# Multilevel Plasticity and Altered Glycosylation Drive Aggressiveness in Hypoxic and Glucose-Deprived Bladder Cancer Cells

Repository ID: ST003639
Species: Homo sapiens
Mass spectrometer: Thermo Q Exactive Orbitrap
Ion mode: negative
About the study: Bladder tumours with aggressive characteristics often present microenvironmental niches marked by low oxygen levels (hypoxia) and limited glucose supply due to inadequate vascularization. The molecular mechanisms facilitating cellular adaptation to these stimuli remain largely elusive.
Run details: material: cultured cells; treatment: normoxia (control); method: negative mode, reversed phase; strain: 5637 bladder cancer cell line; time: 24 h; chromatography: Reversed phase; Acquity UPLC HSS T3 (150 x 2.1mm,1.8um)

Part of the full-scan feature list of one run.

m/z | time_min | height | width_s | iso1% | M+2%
140.9854 | 0.28 | 3.5e5 | 42 | - | -
370.8699 | 0.28 | 2.5e5 | 38 | - | -
498.7855 | 0.28 | 1.4e5 | 39 | - | -
252.9972 | 0.28 | 1.3e5 | 36 | - | -
159.8863 | 0.28 | 1.1e5 | 39 | - | -
174.9632 | 0.28 | 7.2e4 | 29 | - | -
181.9001 | 0.28 | 7.2e4 | 10 | - | -
144.1105 | 0.28 | 6.4e4 | 37 | - | -
376.8143 | 0.28 | 5.9e4 | 7 | - | -
131.0706 | 0.28 | 5.6e4 | 26 | - | -
295.8327 | 0.30 | 7.6e4 | 8 | - | -
445.8130 | 0.30 | 7.0e4 | 32 | - | -
295.8441 | 0.30 | 6.6e4 | 11 | - | -
212.9161 | 0.30 | 6.2e4 | 35 | - | -
128.9588 | 0.30 | 6.0e4 | 16 | - | -
225.0019 | 0.32 | 3.1e5 | 36 | - | -
198.9364 | 0.32 | 1.5e5 | 41 | - | -
309.8687 | 0.32 | 7.3e4 | 26 | - | -
296.8521 | 0.32 | 6.3e4 | 35 | - | -
356.9766 | 0.32 | 6.2e4 | 14 | - | -
192.8942 | 0.32 | 5.6e4 | 18 | - | -
322.8915 | 0.35 | 5.9e4 | 12 | - | -
185.1181 | 0.35 | 5.5e4 | 8 | - | -
179.0027 | 0.37 | 8.7e4 | 21 | - | -
237.8885 | 0.37 | 6.2e4 | 18 | - | -
296.8406 | 0.39 | 6.2e4 | 29 | - | -
413.8421 | 0.39 | 6.1e4 | 12 | - | -
232.9146 | 0.39 | 5.8e4 | 12 | - | -
264.9146 | 0.39 | 5.7e4 | 14 | - | -
301.8628 | 0.39 | 5.4e4 | 11 | - | -
223.9631 | 0.41 | 7.1e4 | 32 | - | -
162.9825 | 0.41 | 6.2e4 | 14 | - | -
182.9668 | 0.41 | 5.3e4 | 13 | - | -
316.8719 | 0.43 | 6.7e4 | 21 | - | -
136.9317 | 0.43 | 6.4e4 | 16 | - | -
267.9217 | 0.46 | 1.1e5 | 34 | - | -
195.8880 | 0.48 | 1.7e5 | 39 | - | -
291.8667 | 0.48 | 1.4e5 | 40 | - | -
369.8740 | 0.48 | 1.2e5 | 35 | - | -
370.8392 | 0.48 | 9.3e4 | 36 | - | -
